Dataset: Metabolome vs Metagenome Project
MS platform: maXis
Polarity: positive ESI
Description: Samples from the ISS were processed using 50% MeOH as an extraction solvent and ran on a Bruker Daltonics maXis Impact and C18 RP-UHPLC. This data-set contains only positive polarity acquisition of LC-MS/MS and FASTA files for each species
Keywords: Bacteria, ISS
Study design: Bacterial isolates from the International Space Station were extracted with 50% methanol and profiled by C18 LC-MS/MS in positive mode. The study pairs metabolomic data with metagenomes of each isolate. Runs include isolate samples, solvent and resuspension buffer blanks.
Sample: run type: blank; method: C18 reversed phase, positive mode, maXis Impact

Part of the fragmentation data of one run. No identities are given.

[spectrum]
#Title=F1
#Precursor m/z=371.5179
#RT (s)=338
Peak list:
94.0679 / 30.5
100.9701 / 59.4
195.9442 / 30.9
229.9210 / 41.4
243.9416 / 56.6
245.9296 / 38.7
247.9286 / 100.0
250.9373 / 30.1
270.9780 / 28.5
271.9289 / 38.7
288.9922 / 33.6
289.9818 / 27.7
297.9939 / 46.5
309.9544 / 52.3
311.9305 / 58.2
327.9509 / 30.5
331.9557 / 46.9
339.9190 / 27.7
343.9919 / 27.7
352.0352 / 28.1
354.2804 / 32.4
355.9539 / 43.8

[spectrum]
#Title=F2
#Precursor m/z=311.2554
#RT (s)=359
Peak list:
99.1179 / 8.3
100.0741 / 10.3
111.1132 / 9.3
121.0989 / 9.1
147.0482 / 8.4
164.1360 / 8.9
174.1111 / 10.3
192.9065 / 9.9
224.8835 / 9.2
239.9247 / 12.5
243.0943 / 10.3
248.8807 / 8.7
268.2023 / 8.4
268.2634 / 100.0
268.2987 / 8.8
268.8994 / 9.2
269.2647 / 12.0
285.1260 / 10.5
290.9016 / 8.2
294.2132 / 8.7
296.1908 / 13.0
299.9029 / 9.5

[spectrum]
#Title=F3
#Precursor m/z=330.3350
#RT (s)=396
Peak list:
88.0741 / 10.8
99.1159 / 9.0
106.0858 / 7.4
124.0839 / 16.4
134.0936 / 7.8
144.9944 / 7.9
153.0133 / 8.7
175.1197 / 8.1
207.9460 / 8.0
209.1315 / 8.5
240.8986 / 8.7
273.0059 / 7.5
273.9066 / 7.8
278.8006 / 7.9
286.3068 / 13.8
289.9089 / 8.4
297.2891 / 7.6
311.1907 / 13.2
312.3220 / 15.5
313.3203 / 8.9
328.2311 / 9.7
330.3325 / 100.0

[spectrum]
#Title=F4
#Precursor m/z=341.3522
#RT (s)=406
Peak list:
54.9911 / 14.4
105.0327 / 18.6
128.0674 / 13.4
156.1074 / 17.7
158.1056 / 11.7
188.9948 / 15.7
198.1319 / 11.9
240.1032 / 13.0
243.0694 / 11.5
252.9836 / 10.9
255.0493 / 11.3
283.2665 / 17.5
287.8681 / 14.0
288.9045 / 12.9
295.1939 / 12.3
296.2928 / 100.0
297.2487 / 11.5
297.2992 / 24.4
301.1824 / 12.5
313.2041 / 10.7
319.8969 / 10.9
331.2182 / 15.9

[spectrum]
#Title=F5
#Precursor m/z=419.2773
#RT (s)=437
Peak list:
119.0882 / 5.8
142.0605 / 5.9
171.0632 / 6.1
194.9773 / 5.5
204.9556 / 5.7
224.0318 / 5.3
235.1089 / 6.6
263.0593 / 5.5
293.1393 / 9.8
295.2003 / 5.7
319.8438 / 6.1
320.2030 / 5.3
321.2146 / 6.4
338.9964 / 6.1
339.2177 / 8.1
340.2195 / 8.2
352.3714 / 5.9
357.2249 / 12.0
361.9359 / 5.3
366.8537 / 6.1
375.2438 / 6.9
419.2768 / 100.0

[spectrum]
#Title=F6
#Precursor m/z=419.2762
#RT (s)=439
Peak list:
151.0452 / 11.6
169.0209 / 13.7
279.2390 / 12.6
284.8307 / 13.2
289.2100 / 16.4
293.1317 / 12.5
317.1942 / 12.6
319.0053 / 12.1
321.2141 / 13.2
329.2873 / 12.5
331.2163 / 14.0
335.1824 / 13.3
339.2189 / 14.7
340.2127 / 20.0
340.2400 / 16.9
342.2174 / 15.4
357.2297 / 19.7
358.2354 / 17.9
375.2347 / 15.0
399.3503 / 11.3
407.8645 / 12.0
419.2756 / 100.0

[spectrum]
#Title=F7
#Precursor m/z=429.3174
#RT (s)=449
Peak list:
106.0858 / 8.3
137.1401 / 5.7
159.1146 / 6.3
211.1401 / 6.1
221.1579 / 6.6
242.9176 / 5.9
262.1458 / 6.0
283.8955 / 5.7
290.9185 / 5.8
311.1930 / 8.5
311.9404 / 6.0
317.1936 / 9.4
321.2175 / 5.9
324.3271 / 9.5
325.3239 / 8.6
335.7686 / 6.7
339.2269 / 8.7
357.2323 / 6.2
370.0626 / 5.6
371.1847 / 8.7
413.2749 / 15.0
429.3173 / 100.0

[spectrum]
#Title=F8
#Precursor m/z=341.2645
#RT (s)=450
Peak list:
88.0779 / 12.6
98.0068 / 12.6
105.0360 / 10.6
116.9158 / 9.5
140.9962 / 10.1
185.0639 / 9.8
233.0710 / 9.2
235.9691 / 10.0
243.9380 / 12.5
247.2119 / 10.0
267.9191 / 11.1
281.9027 / 15.5
283.2259 / 9.5
295.1960 / 9.5
298.3018 / 9.5
299.9177 / 11.2
301.1362 / 10.0
309.1239 / 10.0
321.2032 / 9.8
339.2305 / 13.7
339.2886 / 14.5
341.2656 / 100.0

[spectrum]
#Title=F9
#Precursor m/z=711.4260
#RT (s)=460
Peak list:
101.0609 / 8.3
138.9009 / 6.8
155.0734 / 7.1
313.2408 / 7.0
351.8229 / 7.7
360.2925 / 10.6
389.8693 / 7.0
392.8540 / 7.6
448.2490 / 7.6
457.2582 / 9.3
468.1232 / 6.8
478.8112 / 10.2
480.9318 / 7.6
486.8262 / 8.9
500.8114 / 7.2
512.7326 / 7.7
514.8323 / 7.1
644.0123 / 6.8
664.6666 / 6.8
709.4556 / 8.7
709.5999 / 9.9
711.4250 / 100.0

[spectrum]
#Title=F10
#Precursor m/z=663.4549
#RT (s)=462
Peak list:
111.0838 / 7.9
115.0874 / 8.9
178.1208 / 7.6
327.1047 / 7.6
333.0746 / 10.0
373.2777 / 8.1
383.1448 / 15.1
385.0172 / 8.2
437.1900 / 10.2
439.2060 / 40.6
440.2420 / 8.4
454.8170 / 8.2
495.2655 / 85.6
495.3520 / 7.6
496.2636 / 45.4
544.7156 / 7.6
551.3249 / 40.9
552.3342 / 13.1
553.3224 / 10.6
607.3878 / 24.4
608.4017 / 25.0
663.4641 / 100.0

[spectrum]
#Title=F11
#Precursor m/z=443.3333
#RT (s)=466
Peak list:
119.0881 / 12.4
144.9680 / 10.7
145.0422 / 12.4
168.9252 / 12.8
240.0662 / 11.4
243.1344 / 10.5
243.9224 / 10.8
288.3202 / 10.7
300.0140 / 11.7
320.1992 / 10.5
335.0585 / 11.2
341.2357 / 15.0
359.2502 / 11.5
366.8458 / 10.1
367.3752 / 10.3
368.9466 / 10.7
379.1848 / 10.5
395.2175 / 10.3
404.2751 / 10.8
407.7840 / 10.3
413.8477 / 10.5
443.3316 / 100.0

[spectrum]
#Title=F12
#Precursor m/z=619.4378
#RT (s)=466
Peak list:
247.9330 / 5.1
269.9362 / 5.3
287.9485 / 5.7
289.9445 / 12.4
290.9253 / 5.1
329.9565 / 7.4
331.9534 / 11.7
333.9484 / 5.3
351.9593 / 6.5
353.9517 / 7.0
393.9688 / 22.2
411.9791 / 6.0
413.9745 / 12.8
415.9693 / 15.1
455.9826 / 18.9
457.9815 / 10.6
475.9943 / 23.7
477.9886 / 37.1
540.0058 / 100.0
541.0115 / 10.4
558.0184 / 36.2
619.4342 / 5.6
